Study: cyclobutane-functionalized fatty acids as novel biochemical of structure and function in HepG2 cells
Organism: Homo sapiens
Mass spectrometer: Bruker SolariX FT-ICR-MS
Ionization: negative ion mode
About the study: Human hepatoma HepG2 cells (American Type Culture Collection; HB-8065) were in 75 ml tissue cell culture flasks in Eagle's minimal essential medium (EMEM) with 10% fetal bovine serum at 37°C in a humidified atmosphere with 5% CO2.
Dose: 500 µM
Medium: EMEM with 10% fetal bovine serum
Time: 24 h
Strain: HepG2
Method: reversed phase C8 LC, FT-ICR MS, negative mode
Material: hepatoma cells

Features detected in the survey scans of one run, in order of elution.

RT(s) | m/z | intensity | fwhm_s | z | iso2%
2421 | 223.036 | 6.0e4 | 8 | - | -
2428 | 747.549 | 1.0e5 | 8 | - | -
2433 | 819.528 | 9.8e4 | 27 | - | -
2433 | 267.530 | 5.3e4 | 6 | - | -
2434 | 650.312 | 8.7e4 | 6 | - | -
2436 | 258.858 | 6.2e4 | 14 | - | -
2439 | 870.522 | 1.5e5 | 26 | - | -
2442 | 981.097 | 1.3e5 | 14 | - | -
2442 | 669.057 | 7.6e4 | 8 | - | -
2444 | 845.541 | 1.0e5 | 13 | - | -
2452 | 858.654 | 8.7e4 | 12 | - | -
2456 | 669.056 | 8.5e4 | 12 | - | -
2458 | 833.587 | 1.3e5 | 103 | - | -
2460 | 276.203 | 6.2e4 | 13 | - | -
2460 | 896.535 | 9.0e4 | 13 | - | -
2461 | 844.508 | 1.2e5 | 38 | - | -
2462 | 858.598 | 1.2e5 | 8 | - | -
2463 | 808.577 | 7.6e4 | 10 | - | -
2465 | 858.653 | 7.9e4 | 6 | - | -
2466 | 778.530 | 1.2e5 | 13 | - | -
2469 | 1451.915 | 1.2e5 | 12 | - | -
2470 | 459.196 | 7.4e4 | 10 | - | -
2473 | 1419.866 | 1.4e5 | 19 | - | -
2480 | 1400.891 | 1.3e5 | 36 | - | -
2486 | 981.097 | 1.3e5 | 30 | - | -
2489 | 804.542 | 1.4e5 | 80 | - | -
2491 | 844.509 | 1.0e5 | 20 | - | -
2491 | 828.574 | 8.3e4 | 8 | - | -
2492 | 1449.904 | 1.0e5 | 4 | - | -
2496 | 1450.912 | 1.3e5 | 13 | - | -
2497 | 671.077 | 9.6e4 | 6 | - | -
2498 | 819.527 | 1.0e5 | 8 | - | -
2499 | 844.507 | 1.2e5 | 6 | - | -
2505 | 858.655 | 1.1e5 | 9 | - | -
2506 | 830.557 | 1.5e5 | 19 | - | -
2506 | 276.203 | 7.1e4 | 13 | - | -
2509 | 896.538 | 8.8e4 | 5 | - | -
2512 | 1450.916 | 1.1e5 | 9 | - | -
2517 | 819.528 | 1.4e5 | 5 | - | -
2517 | 856.573 | 8.8e4 | 8 | - | -
2517 | 459.196 | 8.0e4 | 6 | - | -
2518 | 844.508 | 1.4e5 | 13 | - | -
2518 | 751.514 | 7.5e4 | 9 | - | -
2519 | 981.098 | 1.1e5 | 8 | - | -
2519 | 845.542 | 1.1e5 | 5 | - | -
2520 | 896.535 | 1.2e5 | 8 | - | -
2528 | 845.542 | 1.2e5 | 11 | - | -
2530 | 804.558 | 1.3e5 | 27 | - | -
2532 | 981.099 | 1.2e5 | 11 | - | -
2534 | 830.557 | 1.4e5 | 25 | - | -
2534 | 808.576 | 1.0e5 | 17 | - | -
2535 | 859.601 | 7.4e4 | 6 | - | -
2538 | 459.196 | 9.4e4 | 10 | - | -
2539 | 844.508 | 1.4e5 | 25 | - | -
2542 | 805.556 | 9.2e4 | 7 | - | -
2543 | 858.655 | 9.2e4 | 8 | - | -
2544 | 819.528 | 1.0e5 | 14 | - | -
2546 | 1400.889 | 1.1e5 | 6 | - | -
2547 | 276.203 | 6.4e4 | 32 | - | -
2547 | 267.530 | 5.9e4 | 4 | - | -
2550 | 804.558 | 1.2e5 | 33 | - | -
2550 | 845.543 | 9.9e4 | 13 | - | -
2553 | 856.573 | 1.1e5 | 7 | - | -
2555 | 459.196 | 7.3e4 | 11 | - | -
2555 | 778.531 | 1.0e5 | 22 | - | -
2555 | 650.716 | 6.7e4 | 7 | - | -
2557 | 859.602 | 1.2e5 | 7 | - | -
2561 | 819.528 | 8.8e4 | 24 | - | -
2563 | 981.096 | 1.1e5 | 9 | - | -
2568 | 650.653 | 7.7e4 | 10 | - | -
2569 | 808.577 | 1.1e5 | 10 | - | -
2569 | 650.177 | 7.1e4 | 5 | - | -
2570 | 1426.914 | 1.2e5 | 11 | - | -
2571 | 778.530 | 1.0e5 | 13 | - | -
2571 | 669.057 | 8.1e4 | 10 | - | -
2572 | 896.536 | 1.5e5 | 49 | - | -
2572 | 845.541 | 9.4e4 | 4 | - | -
2574 | 874.553 | 1.1e5 | 9 | - | -
2576 | 459.196 | 9.0e4 | 21 | - | -
2583 | 858.655 | 1.1e5 | 20 | - | -
2589 | 1411.902 | 1.1e5 | 15 | - | -
2589 | 804.557 | 1.4e5 | 16 | - | -
2590 | 896.536 | 1.1e5 | 8 | - | -
2590 | 267.530 | 6.1e4 | 6 | - | -
2591 | 845.542 | 1.0e5 | 5 | - | -
2591 | 874.554 | 9.6e4 | 10 | - | -
2592 | 1423.896 | 1.2e5 | 6 | - | -
2593 | 1427.916 | 1.2e5 | 9 | - | -
2593 | 831.637 | 9.7e4 | 13 | - | -
2594 | 459.196 | 1.0e5 | 19 | - | -
2596 | 276.203 | 6.2e4 | 11 | - | -
2597 | 1453.931 | 1.4e5 | 10 | - | -
2597 | 819.527 | 9.8e4 | 12 | - | -
2598 | 808.577 | 9.6e4 | 7 | - | -
2598 | 804.542 | 1.2e5 | 16 | - | -
2602 | 793.514 | 8.1e4 | 9 | - | -
2604 | 831.638 | 1.0e5 | 6 | - | -
2604 | 778.531 | 7.2e4 | 5 | - | -
2605 | 858.655 | 1.2e5 | 20 | - | -
2609 | 805.560 | 9.7e4 | 7 | - | -
